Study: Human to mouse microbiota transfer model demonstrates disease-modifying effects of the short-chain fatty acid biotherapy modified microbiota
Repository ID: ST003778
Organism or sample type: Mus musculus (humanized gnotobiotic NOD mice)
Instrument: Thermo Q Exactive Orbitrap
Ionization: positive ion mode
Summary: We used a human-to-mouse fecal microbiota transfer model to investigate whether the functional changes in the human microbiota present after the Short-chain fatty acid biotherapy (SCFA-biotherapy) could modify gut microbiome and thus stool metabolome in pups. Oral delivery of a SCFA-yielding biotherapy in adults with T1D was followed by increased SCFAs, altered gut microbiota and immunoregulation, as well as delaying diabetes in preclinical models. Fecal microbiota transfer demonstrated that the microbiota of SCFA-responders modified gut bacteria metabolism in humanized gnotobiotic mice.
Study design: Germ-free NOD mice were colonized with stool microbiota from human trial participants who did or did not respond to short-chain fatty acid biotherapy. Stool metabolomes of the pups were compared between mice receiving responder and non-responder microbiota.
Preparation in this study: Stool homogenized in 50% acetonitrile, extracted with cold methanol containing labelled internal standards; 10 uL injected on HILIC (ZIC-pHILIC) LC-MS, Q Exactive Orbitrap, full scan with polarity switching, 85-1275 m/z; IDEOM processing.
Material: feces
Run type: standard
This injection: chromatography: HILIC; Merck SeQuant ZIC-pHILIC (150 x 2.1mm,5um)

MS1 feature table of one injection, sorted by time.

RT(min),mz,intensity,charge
11.66,212.1338,2.0e5,-
11.66,291.0316,1.5e5,-
11.68,148.0396,1.5e5,-
11.68,564.8332,1.2e5,-
11.68,373.2586,1.1e5,-
11.68,393.3123,1.0e5,-
11.68,131.1627,8.9e4,-
11.69,182.1027,4.3e5,-
11.69,228.0845,2.9e5,-
11.69,286.0764,2.1e5,-
11.69,365.2073,1.3e5,-
11.71,183.0656,1.1e5,-
11.71,153.0743,9.8e4,-
11.71,183.1021,9.7e4,-
11.71,155.1070,9.5e4,-
11.73,442.9025,1.6e5,-
11.73,212.0110,1.2e5,-
11.73,185.0650,1.2e5,-
11.73,229.1553,1.0e5,-
11.73,215.1758,9.7e4,-
11.73,358.8955,9.0e4,-
11.74,211.1811,3.4e5,-
11.74,129.0549,3.2e5,-
11.74,340.2043,2.0e5,-
11.74,340.2943,1.7e5,-
11.74,360.1818,1.3e5,-
11.74,486.8354,1.0e5,-
11.74,128.9370,9.6e4,-
11.74,134.0814,8.8e4,-
11.76,146.0814,1.8e5,-
11.76,372.2495,1.6e5,-
11.76,351.1264,1.3e5,-
11.76,277.7312,1.3e5,-
11.76,253.1913,1.2e5,-
11.76,166.1011,1.1e5,-
11.76,240.1427,1.0e5,-
11.77,472.3783,1.5e5,-
11.77,135.0443,1.2e5,-
11.77,552.8123,1.1e5,-
11.77,413.7914,1.1e5,-
11.77,142.1227,9.7e4,-
11.77,284.2227,9.7e4,-
11.79,111.0441,2.7e5,-
11.79,189.0628,1.6e5,-
11.81,212.0618,5.0e5,-
11.81,227.1991,1.1e5,-
11.82,144.9768,1.1e5,-
11.84,212.0680,4.4e5,-
11.84,116.1072,1.1e5,-
11.84,224.1860,1.0e5,-
11.84,530.8279,9.6e4,-
11.84,186.9125,9.3e4,-
11.85,88.0756,2.6e5,-
11.85,452.3568,1.2e5,-
11.85,198.1858,1.1e5,-
11.85,199.1062,8.7e4,-
11.87,96.9574,2.8e5,-
11.87,172.1700,1.3e5,-
11.87,149.0601,1.3e5,-
11.87,479.9437,1.2e5,-
11.89,245.1864,4.3e5,-
11.89,302.5652,1.5e5,-
11.89,118.0758,1.4e5,-
11.89,357.2837,1.3e5,-
11.89,173.0811,1.2e5,-
11.89,282.1203,1.1e5,-
11.89,257.1004,1.1e5,-
11.89,301.9904,1.0e5,-
11.90,377.1744,2.8e5,-
11.90,281.1501,1.3e5,-
11.90,140.9975,1.1e5,-
11.90,127.0505,9.7e4,-
11.90,116.0020,8.9e4,-
11.92,236.0728,4.9e5,-
11.92,170.1291,1.3e5,-
11.93,202.0430,4.0e5,-
11.93,398.1455,1.7e5,-
11.93,342.2657,1.6e5,-
11.93,413.7913,1.5e5,-
11.93,130.0865,1.4e5,-
11.93,679.4521,1.2e5,-
11.93,127.0869,9.6e4,-
11.93,132.9649,9.5e4,-
11.95,207.1136,1.5e5,-
11.95,198.1241,1.4e5,-
11.95,119.0834,9.9e4,-
11.96,207.0440,3.8e5,-
11.96,373.9790,2.5e5,-
11.96,88.0756,2.3e5,-
11.96,268.0149,1.6e5,-
11.96,159.1130,1.5e5,-
11.96,277.7315,1.5e5,-
11.96,367.9621,1.1e5,-
11.96,252.0485,1.1e5,-
11.96,157.0976,1.1e5,-
11.98,212.1123,5.3e5,-
11.98,225.1322,3.6e5,-
11.98,162.0505,2.1e5,-
11.98,365.2069,1.4e5,-
11.98,308.0071,1.4e5,-
11.98,351.9977,1.0e5,-
12.00,118.0778,2.2e5,-
12.00,343.1543,1.2e5,-
12.00,244.2022,1.0e5,-
12.01,212.0564,5.3e5,-
12.01,340.1808,2.1e5,-
12.01,212.1746,1.7e5,-
12.01,166.0599,1.1e5,-
12.01,480.8516,1.1e5,-
12.03,118.0952,2.3e5,-
12.03,456.3525,1.6e5,-
12.03,339.1772,1.5e5,-
12.03,129.1025,1.5e5,-
12.03,179.1073,1.3e5,-
12.03,174.1128,1.0e5,-
12.03,167.0838,9.2e4,-
12.03,132.1022,9.0e4,-
12.04,213.1233,1.6e5,-
12.04,252.1591,1.2e5,-
12.06,235.1178,1.4e5,-
12.06,210.1496,1.1e5,-
12.06,142.1227,1.1e5,-
12.07,156.1022,1.7e5,-
12.07,183.0646,1.3e5,-
12.07,321.2025,1.3e5,-
12.07,212.1815,1.1e5,-
12.07,165.0739,1.1e5,-
12.09,195.1221,5.3e5,-
12.09,261.0569,2.4e5,-
12.09,226.0316,1.6e5,-
12.09,407.1426,1.4e5,-
12.09,262.1439,1.3e5,-
12.09,171.1209,1.2e5,-
12.09,387.1768,1.0e5,-
12.11,455.1673,4.8e5,-
12.11,230.0832,1.4e5,-
12.11,205.1052,1.3e5,-
12.11,171.1860,1.2e5,-
12.11,640.8337,1.0e5,-
12.11,674.8372,9.3e4,-
12.12,227.0870,3.7e5,-
12.12,465.1695,2.3e5,-
12.12,212.0134,1.7e5,-
12.12,225.1965,1.6e5,-
12.12,326.0716,1.5e5,-
12.12,530.8249,1.4e5,-
12.14,340.2168,3.3e5,-
12.14,88.0756,3.0e5,-
12.14,166.0720,2.1e5,-
12.14,144.1386,1.9e5,-
12.14,244.1200,1.2e5,-
12.14,249.1578,1.1e5,-
12.14,348.2577,9.1e4,-
12.14,180.1026,9.1e4,-
12.15,352.2531,2.5e5,-
12.15,102.0341,1.1e5,-
12.15,127.0868,1.0e5,-
12.15,171.1020,9.3e4,-
12.17,144.0658,5.8e5,-
12.17,204.0502,4.4e5,-
12.17,262.0516,2.2e5,-
12.17,415.1382,1.6e5,-
12.17,472.3782,1.3e5,-
12.17,456.1713,1.2e5,-
12.17,373.2587,1.1e5,-
12.17,199.1698,9.8e4,-
12.18,462.3511,1.9e5,-
12.18,166.1092,1.6e5,-
12.18,187.1448,1.2e5,-
12.20,148.0972,5.3e5,-
12.20,246.1338,1.2e5,-
12.20,163.1332,1.2e5,-
12.20,224.1017,1.1e5,-
12.20,170.1290,1.0e5,-
12.22,252.9287,3.6e5,-
12.22,446.8463,3.4e5,-
12.22,701.4942,3.3e5,-
12.22,130.0865,1.6e5,-
12.22,179.1267,1.5e5,-
12.22,155.1183,1.5e5,-
12.22,299.7134,1.2e5,-
12.22,240.1322,1.1e5,-
12.23,248.0936,1.7e5,-
12.23,326.2810,1.2e5,-
12.23,257.1006,9.5e4,-
12.23,542.8534,9.2e4,-
12.23,128.0821,8.7e4,-
12.25,462.8516,1.5e5,-
12.25,132.9650,1.1e5,-
12.25,179.1073,1.1e5,-
12.25,186.0680,1.1e5,-
12.25,317.1719,9.5e4,-
12.26,181.0977,1.7e5,-
12.26,244.2020,1.0e5,-
12.28,184.0974,1.8e5,-
12.28,340.2042,1.4e5,-
12.28,164.0927,1.0e5,-
12.28,357.2836,8.7e4,-
12.30,331.7560,3.0e5,-
12.30,134.0815,1.9e5,-
12.30,171.1021,9.4e4,-
12.31,102.1279,5.7e5,-
12.31,129.0661,1.3e5,-
12.31,1136.7470,1.1e5,-
12.33,442.9023,1.2e5,-
12.34,564.8330,1.1e5,-
12.34,652.7601,1.1e5,-
12.36,191.0410,1.6e5,-
12.39,169.0589,5.3e5,-
12.39,212.1362,4.5e5,-
12.39,340.1912,3.1e5,-
12.39,88.0757,2.7e5,-
12.39,166.0636,2.2e5,-
12.39,342.2657,1.3e5,-
12.39,196.0971,1.3e5,-
12.39,228.1232,1.2e5,-
12.39,227.1387,1.2e5,-
12.39,679.4522,1.2e5,-
12.39,486.8355,1.0e5,-
12.39,360.1817,9.1e4,-
12.41,96.9574,4.6e5,-
12.41,402.8836,3.8e5,-
12.41,486.8677,3.0e5,-
12.41,702.4966,1.8e5,-
12.41,148.0802,1.6e5,-
12.41,348.7742,1.1e5,-
12.41,613.4169,1.0e5,-
12.42,212.0789,4.8e5,-
12.42,340.2266,2.6e5,-
12.42,640.8328,1.0e5,-
12.44,716.8303,2.9e5,-
12.44,222.1494,2.5e5,-
12.44,724.8152,9.0e4,-
12.45,202.0271,3.1e5,-
12.45,136.0760,2.9e5,-
12.45,317.1719,1.1e5,-
12.45,170.0816,1.0e5,-
12.45,173.1289,9.6e4,-
12.45,294.8733,9.0e4,-
12.47,122.5475,1.5e5,-
12.47,212.0159,1.4e5,-
12.47,676.8118,1.3e5,-
12.47,452.3568,1.2e5,-
12.47,231.1344,1.2e5,-
12.47,276.1447,1.1e5,-
12.47,286.2130,1.0e5,-
12.47,158.1181,1.0e5,-
12.48,462.3504,1.8e5,-
12.48,111.0397,1.4e5,-
12.48,354.0987,9.9e4,-
12.48,592.8302,9.1e4,-
12.50,358.8788,1.3e5,-
12.50,348.1292,1.2e5,-
12.50,131.1626,8.8e4,-
12.52,340.3272,2.1e5,-
12.52,166.0602,1.6e5,-
12.52,340.2045,1.2e5,-
12.52,262.1440,1.1e5,-
12.52,128.9369,1.0e5,-
12.52,128.9691,9.4e4,-
12.53,621.8562,1.3e5,-
12.53,111.0555,1.2e5,-
12.53,732.8014,1.0e5,-
12.53,396.8686,8.9e4,-
12.55,88.0756,2.2e5,-
12.55,249.1579,1.3e5,-
12.55,235.6892,1.2e5,-
12.55,493.8119,1.2e5,-
12.55,398.8423,9.4e4,-
12.55,454.3814,9.3e4,-
12.56,392.2874,1.4e5,-
12.56,114.0664,1.0e5,-
12.56,284.2227,1.0e5,-
12.58,405.1995,2.0e5,-
12.58,135.0443,1.3e5,-
12.58,348.2575,1.1e5,-
12.58,498.3426,8.8e4,-
12.59,380.9009,4.7e5,-
12.59,118.0500,1.3e5,-
12.59,679.5723,1.1e5,-
12.59,682.8213,9.7e4,-
12.59,608.7958,9.6e4,-
12.59,187.1082,9.1e4,-
12.59,170.1012,9.0e4,-
12.61,674.8376,1.4e5,-
12.61,239.1496,1.0e5,-
12.61,115.1232,9.9e4,-
12.61,142.1228,9.8e4,-
12.61,434.8138,9.5e4,-
12.61,713.8227,8.8e4,-
12.63,106.9717,2.1e5,-
12.63,165.0738,1.3e5,-
12.63,325.0520,9.0e4,-
12.64,212.0789,3.8e5,-
12.64,453.2784,1.7e5,-
12.64,238.1441,1.4e5,-
12.64,158.0816,1.3e5,-
12.64,379.2380,1.2e5,-
12.64,179.1073,1.2e5,-
12.64,676.8108,1.2e5,-
12.64,332.8695,1.1e5,-
12.64,163.1333,1.1e5,-
12.64,376.8595,9.9e4,-
12.64,464.8496,9.7e4,-
12.66,464.8831,3.3e5,-
12.66,694.8480,2.1e5,-
12.66,508.8469,1.4e5,-
12.66,670.8026,1.3e5,-
12.66,663.8495,1.2e5,-
12.66,150.0615,1.0e5,-
12.66,229.1552,9.4e4,-
12.67,526.8845,5.2e5,-
12.67,358.9187,2.1e5,-
12.67,252.0486,1.1e5,-
12.69,212.0680,2.5e5,-
12.69,166.1090,1.9e5,-
12.70,158.1544,3.6e5,-
12.70,652.7592,1.3e5,-
12.70,277.7316,1.3e5,-
12.70,1030.7779,9.7e4,-
12.70,125.0713,9.4e4,-
12.70,215.1758,8.8e4,-
12.72,227.6776,5.5e5,-
12.72,800.8124,2.6e5,-
12.72,165.0794,2.3e5,-
12.72,340.2263,2.2e5,-
12.72,240.1429,1.0e5,-
12.72,286.2130,1.0e5,-
12.72,194.1041,9.7e4,-
12.72,808.7951,9.7e4,-
12.72,114.0663,8.8e4,-
12.74,380.8752,4.3e5,-
12.74,274.9358,1.9e5,-
12.74,240.1089,1.4e5,-
12.74,145.0845,1.3e5,-
12.74,132.0658,1.2e5,-
12.74,118.0653,1.2e5,-
12.74,184.1450,9.7e4,-
12.74,332.0760,9.5e4,-
12.74,116.1072,9.5e4,-
12.75,89.0711,4.1e5,-
12.75,340.2039,1.5e5,-
12.75,117.0741,1.4e5,-
12.75,480.8522,1.3e5,-
12.75,202.1557,1.2e5,-
12.75,228.9019,1.0e5,-
12.75,311.0914,9.8e4,-
12.77,88.0756,2.2e5,-
12.77,294.2068,9.8e4,-
12.77,128.1072,9.6e4,-
12.77,170.1291,9.4e4,-
12.78,621.8561,1.0e5,-
12.80,758.8202,1.4e5,-
12.80,629.8416,1.0e5,-
12.80,166.0675,9.4e4,-
12.80,261.1216,9.2e4,-
12.80,310.2016,9.1e4,-
12.82,654.8293,1.9e5,-
12.82,166.1012,1.7e5,-
12.82,210.1496,1.2e5,-
12.83,443.8389,1.2e5,-
12.85,212.0562,3.9e5,-
12.85,166.0603,1.6e5,-
12.85,143.0818,1.6e5,-
12.85,255.1012,1.3e5,-
12.85,601.8479,1.2e5,-
12.85,158.1654,9.1e4,-
12.86,548.8666,3.5e5,-
12.86,166.0720,2.0e5,-
12.86,340.3157,1.6e5,-
12.86,640.8312,1.3e5,-
12.86,766.8052,1.2e5,-
12.86,212.0102,1.2e5,-
12.86,724.8138,1.2e5,-
12.86,132.1022,1.1e5,-
12.86,643.8385,9.4e4,-
12.88,282.1200,1.1e5,-
12.88,354.8770,9.9e4,-
12.88,130.1341,9.8e4,-
12.91,88.0757,2.2e5,-
12.91,778.8304,1.7e5,-
12.91,212.1784,1.4e5,-
12.91,413.7916,1.3e5,-
12.91,102.0340,1.1e5,-
12.91,158.1181,9.1e4,-
12.91,199.1699,8.9e4,-
12.93,370.1399,4.3e5,-
12.93,166.1062,1.4e5,-
12.93,900.7608,1.0e5,-
12.93,193.1342,9.7e4,-
12.94,212.0608,5.6e5,-
12.94,212.1356,3.5e5,-
12.94,166.0635,2.3e5,-
12.94,340.2944,1.7e5,-
12.94,227.1389,1.3e5,-
12.94,173.0812,1.1e5,-
12.94,113.0711,9.5e4,-
12.94,592.8319,9.0e4,-
12.94,344.2276,9.0e4,-
12.94,626.8333,8.9e4,-
